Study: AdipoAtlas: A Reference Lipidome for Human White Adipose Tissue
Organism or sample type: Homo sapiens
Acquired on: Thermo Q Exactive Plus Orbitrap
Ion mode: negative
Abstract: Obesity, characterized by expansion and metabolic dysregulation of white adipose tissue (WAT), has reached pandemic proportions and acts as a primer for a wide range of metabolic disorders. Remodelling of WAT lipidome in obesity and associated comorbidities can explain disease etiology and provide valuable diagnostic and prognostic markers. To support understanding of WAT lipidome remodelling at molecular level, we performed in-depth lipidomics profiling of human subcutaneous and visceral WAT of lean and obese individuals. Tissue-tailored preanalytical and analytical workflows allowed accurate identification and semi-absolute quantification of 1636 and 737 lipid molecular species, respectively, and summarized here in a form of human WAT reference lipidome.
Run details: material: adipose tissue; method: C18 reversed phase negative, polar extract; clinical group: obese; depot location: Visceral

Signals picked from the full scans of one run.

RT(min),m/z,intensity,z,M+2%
15.69,538.484,7.2e4,1,-
15.69,313.078,4.4e4,-,-
15.70,824.544,5.3e5,1,-
15.70,892.531,9.4e4,1,-
15.70,828.565,8.4e4,-,-
15.70,780.518,7.1e4,1,-
15.70,745.502,5.7e4,1,-
15.70,895.551,4.1e4,-,-
15.75,759.565,3.9e4,-,-
15.79,1175.775,1.8e5,1,34
15.79,962.534,4.9e4,-,-
15.80,826.560,4.0e5,1,-
15.80,894.547,9.1e4,-,-
15.80,763.560,7.6e4,1,-
15.80,762.528,7.1e4,-,-
15.80,181.976,3.8e4,-,-
15.82,206.972,4.5e5,1,-
15.82,528.463,4.0e4,-,-
15.82,265.875,3.7e4,-,-
15.83,256.955,1.0e5,-,-
15.83,205.014,1.0e5,-,-
15.83,333.898,8.1e4,-,-
15.84,138.860,1.6e5,-,-
15.84,221.024,7.1e4,-,-
15.86,158.978,8.9e5,-,-
15.86,180.973,6.8e5,-,-
15.86,116.921,8.3e4,-,-
15.86,334.897,4.1e4,-,-
15.86,294.953,3.6e5,-,-
15.86,519.385,2.7e5,-,-
15.86,402.884,6.9e4,-,-
15.86,591.348,5.7e4,-,-
15.87,136.863,8.7e5,-,-
15.87,310.931,7.3e5,-,-
15.87,801.548,2.4e5,1,7
15.87,102.902,1.1e5,-,-
15.87,868.531,1.0e5,-,-
15.87,204.017,9.1e4,-,-
15.87,104.021,4.2e4,-,-
15.88,115.920,6.0e5,-,-
15.88,100.904,1.8e5,-,-
15.88,518.389,7.2e4,-,-
15.88,204.124,6.4e4,-,-
15.88,812.544,5.5e4,-,-
15.89,105.017,9.5e4,-,-
15.89,520.389,9.1e4,1,-
15.89,625.448,5.4e4,1,-
15.89,156.981,4.5e4,-,-
15.90,1069.671,6.0e4,-,-
15.93,576.476,4.0e4,-,-
15.94,586.505,1.4e5,1,-
15.94,1068.667,1.0e5,-,-
15.94,115.021,5.4e4,-,-
15.94,869.535,4.9e4,-,-
15.99,100.905,2.3e5,-,-
16.00,938.491,4.2e4,-,-
16.01,234.761,4.5e4,-,-
16.01,807.526,3.6e4,-,-
16.02,876.520,2.0e5,-,-
16.02,944.508,1.1e5,1,-
16.02,668.455,3.6e4,1,-
16.03,808.533,5.1e5,-,-
16.03,165.979,1.5e5,-,-
16.03,159.975,1.1e5,-,-
16.03,622.466,7.3e4,1,-
16.03,1012.495,5.6e4,1,-
16.03,798.504,4.1e4,-,-
16.03,210.884,3.9e4,-,-
16.05,136.872,8.6e4,-,-
16.05,250.964,4.0e4,-,-
16.05,544.450,8.1e5,1,34
16.05,809.536,1.8e5,-,-
16.05,157.012,1.4e5,-,-
16.05,134.875,8.3e4,-,-
16.05,296.951,5.7e4,-,-
16.05,190.890,5.2e4,-,-
16.05,856.531,4.2e4,-,-
16.05,335.896,4.0e4,-,-
16.05,170.833,3.9e4,-,-
16.06,310.931,7.7e5,-,-
16.06,571.469,4.7e5,1,-
16.06,739.539,3.0e5,-,-
16.06,789.547,1.0e5,-,-
16.06,743.555,6.3e4,1,-
16.06,180.862,4.1e4,-,-
16.06,325.184,4.1e4,-,-
16.06,178.865,3.9e4,-,-
16.06,853.579,3.8e4,-,-
16.06,664.538,3.8e4,-,-
16.07,139.007,3.8e5,-,-
16.07,144.904,7.6e4,-,-
16.07,146.901,6.5e4,-,-
16.07,246.936,4.8e4,-,-
16.08,188.894,4.9e4,-,-
16.08,309.174,4.1e4,-,-
16.09,159.979,2.6e5,-,-
16.09,146.961,2.1e5,-,-
16.09,810.527,1.5e5,1,-
16.09,227.966,1.3e5,1,-
16.09,663.535,9.0e4,-,-
16.09,528.463,8.1e4,-,-
16.09,841.519,7.8e4,-,-
16.09,784.550,5.4e4,-,-
16.09,445.368,5.1e4,-,-
16.09,387.114,4.7e4,-,-
16.09,311.168,4.1e4,-,-
16.09,531.237,4.1e4,-,-
16.10,192.928,5.0e4,-,-
16.10,128.959,4.6e4,-,-
16.11,130.983,1.2e5,1,15
16.11,154.933,9.6e4,-,-
16.11,123.012,3.5e4,-,-
16.12,788.523,1.8e5,1,-
16.12,249.978,1.3e5,-,-
16.12,178.949,1.1e5,-,-
16.12,110.943,8.5e4,-,-
16.12,198.922,8.2e4,-,-
16.12,124.991,4.6e4,-,-
16.12,116.003,4.6e4,-,-
16.12,896.586,4.6e4,-,-
16.12,172.022,4.0e4,-,-
16.12,137.027,3.9e4,-,-
16.12,814.559,3.8e4,-,-
16.12,747.519,6.1e5,1,12
16.12,597.484,4.4e5,-,-
16.12,532.352,2.0e5,-,-
16.12,117.000,1.9e5,-,-
16.12,836.544,1.7e5,1,11
16.12,530.353,1.5e5,-,-
16.12,573.466,1.1e5,1,-
16.12,756.518,1.1e5,1,-
16.12,146.938,8.7e4,-,-
16.12,265.147,8.7e4,-,-
16.12,189.008,8.4e4,-,-
16.12,802.537,8.4e4,1,-
16.12,575.356,6.3e4,1,-
16.12,200.919,5.3e4,-,-
16.12,102.949,4.8e4,-,-
16.12,599.491,3.9e4,-,-
16.12,158.928,3.8e4,-,-
16.13,128.035,1.1e5,-,-
16.13,974.602,1.1e5,-,-
16.13,190.928,1.0e5,-,-
16.13,156.929,7.4e4,-,-
16.13,842.524,3.8e4,-,-
16.14,814.538,7.0e4,-,-
16.14,266.910,3.7e4,-,-
16.16,108.935,2.9e5,-,-
16.16,154.923,5.4e4,-,-
16.16,146.923,4.1e4,-,-
16.17,163.005,5.1e4,-,-
16.17,746.541,4.5e4,-,-
16.18,531.349,5.3e5,-,-
16.18,721.502,4.7e5,1,11
16.18,760.557,4.3e5,-,-
16.18,572.462,3.0e5,-,-
16.18,598.488,1.8e5,-,-
16.18,580.470,9.3e4,-,-
16.18,606.490,8.6e4,-,-
16.18,145.050,7.5e4,-,-
16.18,707.486,7.1e4,-,-
16.18,535.490,7.0e4,-,-
16.18,580.475,6.8e4,-,-
16.18,101.934,6.0e4,-,-
16.18,580.518,5.7e4,-,-
16.18,975.605,5.2e4,-,-
16.18,738.508,5.0e4,-,-
16.18,100.738,5.0e4,-,-
16.18,597.304,4.5e4,1,-
16.18,443.247,4.0e4,-,-
16.18,515.278,3.9e4,-,-
16.18,452.295,3.8e4,-,-
16.18,919.550,3.7e4,-,-
16.18,547.322,1.5e5,1,8
16.18,152.925,8.9e4,-,-
16.18,783.537,5.7e4,-,-
16.18,887.670,4.7e4,1,-
16.18,693.471,4.6e4,-,-
16.18,662.476,4.2e4,-,-
16.18,127.040,3.6e4,-,-
16.19,209.094,5.0e4,-,-
16.20,850.559,8.5e5,1,13
16.20,737.536,5.1e5,1,-
16.20,786.528,2.1e5,1,-
16.20,761.561,1.9e5,1,-
16.20,534.487,1.8e5,-,-
16.20,776.523,1.5e5,-,-
16.20,110.934,1.4e5,-,-
16.20,1451.134,1.4e5,-,-
16.20,806.533,1.1e5,1,-
16.20,876.575,9.9e4,1,-
16.20,799.527,8.7e4,-,-
16.20,584.489,8.6e4,-,-
16.20,419.353,6.4e4,1,-
16.20,909.624,5.1e4,-,-
16.20,545.345,4.8e4,-,-
16.20,834.565,4.7e4,1,-
16.20,624.520,4.4e4,1,-
16.20,694.472,4.2e4,1,-
16.20,186.894,3.9e4,-,-
